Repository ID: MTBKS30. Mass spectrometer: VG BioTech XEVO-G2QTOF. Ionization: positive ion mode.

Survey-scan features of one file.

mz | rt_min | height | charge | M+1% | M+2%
251.142 | 6.77 | 1.1e2 | - | - | -
527.209 | 6.77 | 1.5e2 | - | - | -
163.043 | 6.77 | 1.4e2 | - | - | -
183.137 | 6.78 | 1.3e2 | - | - | -
171.137 | 6.78 | 1.2e2 | - | - | -
579.182 | 6.78 | 1.1e2 | - | - | -
130.967 | 6.79 | 1.9e2 | - | - | -
558.247 | 6.79 | 1.1e2 | - | - | -
184.985 | 6.79 | 3.2e2 | - | - | -
224.164 | 6.79 | 2.3e2 | - | - | -
493.189 | 6.79 | 1.6e2 | - | - | -
293.211 | 6.79 | 1.5e2 | - | - | -
90.502 | 6.79 | 1.4e2 | - | - | -
190.956 | 6.80 | 1.4e2 | - | - | -
94.044 | 6.80 | 1.2e2 | - | - | -
91.506 | 6.80 | 1.1e2 | - | - | -
188.960 | 6.80 | 1.3e2 | - | - | -
224.158 | 6.80 | 1.3e2 | - | - | -
128.950 | 6.81 | 2.9e2 | - | - | -
141.980 | 6.81 | 1.3e2 | - | - | -
113.016 | 6.81 | 2.2e2 | - | - | -
147.931 | 6.81 | 1.3e2 | - | - | -
130.963 | 6.81 | 1.2e2 | - | - | -
182.988 | 6.81 | 1.6e2 | - | - | -
510.202 | 6.81 | 1.5e2 | - | - | -
141.959 | 6.81 | 1.2e2 | - | - | -
153.127 | 6.82 | 2.4e2 | - | - | -
223.988 | 6.82 | 1.6e2 | - | - | -
190.954 | 6.82 | 1.6e2 | - | - | -
169.980 | 6.82 | 2.0e2 | - | - | -
156.989 | 6.82 | 1.6e2 | - | - | -
614.252 | 6.82 | 1.5e2 | - | - | -
171.145 | 6.82 | 1.5e2 | - | - | -
1082.476 | 6.82 | 1.3e2 | - | - | -
186.955 | 6.83 | 2.5e2 | - | - | -
163.038 | 6.83 | 2.0e2 | - | - | -
393.235 | 6.83 | 1.6e2 | - | - | -
102.034 | 6.83 | 1.3e2 | - | - | -
149.133 | 6.83 | 1.2e2 | - | - | -
565.211 | 6.84 | 3.1e2 | - | - | -
173.118 | 6.84 | 1.5e2 | - | - | -
369.203 | 6.84 | 2.6e2 | - | - | -
112.518 | 6.84 | 1.6e2 | - | - | -
149.931 | 6.84 | 1.5e2 | - | - | -
510.187 | 6.84 | 3.1e2 | - | - | -
224.162 | 6.84 | 2.1e2 | - | - | -
277.218 | 6.84 | 2.0e2 | - | - | -
171.148 | 6.84 | 1.3e2 | - | - | -
169.974 | 6.85 | 2.4e2 | 1 | 17 | -
109.101 | 6.85 | 1.9e2 | - | - | -
519.194 | 6.85 | 1.7e2 | - | - | -
183.138 | 6.85 | 1.7e2 | - | - | -
90.502 | 6.85 | 1.5e2 | - | - | -
123.117 | 6.85 | 1.4e2 | - | - | -
211.172 | 6.85 | 2.2e2 | - | - | -
197.154 | 6.85 | 1.1e2 | - | - | -
141.985 | 6.86 | 1.6e2 | - | - | -
228.200 | 6.86 | 3.7e2 | - | - | -
186.960 | 6.86 | 1.8e2 | - | - | -
90.507 | 6.86 | 1.7e2 | - | - | -
186.985 | 6.86 | 1.5e2 | - | - | -
211.168 | 6.86 | 1.9e2 | - | - | -
224.165 | 6.86 | 1.8e2 | - | - | -
148.062 | 6.86 | 1.3e2 | - | - | -
102.031 | 6.87 | 1.9e2 | - | - | -
587.232 | 6.87 | 1.4e2 | - | - | -
182.961 | 6.87 | 1.2e2 | - | - | -
171.138 | 6.87 | 1.5e2 | - | - | -
193.161 | 6.87 | 1.5e2 | - | - | -
253.219 | 6.88 | 1.5e2 | - | - | -
130.050 | 6.88 | 1.6e2 | - | - | -
293.216 | 6.88 | 1.2e2 | - | - | -
186.949 | 6.88 | 1.1e2 | - | - | -
630.277 | 6.88 | 2.0e2 | - | - | -
175.147 | 6.88 | 1.8e2 | - | - | -
171.993 | 6.88 | 1.4e2 | - | - | -
190.959 | 6.88 | 1.3e2 | - | - | -
630.284 | 6.89 | 1.7e2 | - | - | -
223.993 | 6.89 | 1.3e2 | - | - | -
163.040 | 6.89 | 2.1e2 | - | - | -
154.992 | 6.89 | 1.4e2 | - | - | -
131.534 | 6.89 | 1.2e2 | - | - | -
130.007 | 6.92 | 1.7e2 | - | - | -
183.138 | 6.92 | 1.4e2 | - | - | -
181.118 | 6.92 | 1.2e2 | - | - | -
184.983 | 6.92 | 2.7e2 | - | - | -
190.951 | 6.92 | 1.3e2 | - | - | -
229.195 | 6.92 | 1.2e2 | - | - | -
186.980 | 6.93 | 1.8e2 | - | - | -
148.060 | 6.93 | 1.2e2 | - | - | -
301.285 | 6.93 | 3.1e2 | - | - | -
153.128 | 6.93 | 2.5e2 | - | - | -
211.169 | 6.93 | 2.4e2 | 1 | 26 | -
186.957 | 6.94 | 2.0e2 | - | - | -
91.503 | 6.94 | 1.5e2 | - | - | -
112.518 | 6.94 | 1.5e2 | - | - | -
130.007 | 6.94 | 1.4e2 | - | - | -
671.348 | 6.94 | 1.1e2 | - | - | -
224.167 | 6.94 | 2.8e2 | - | - | -
295.227 | 6.94 | 1.6e2 | - | - | -
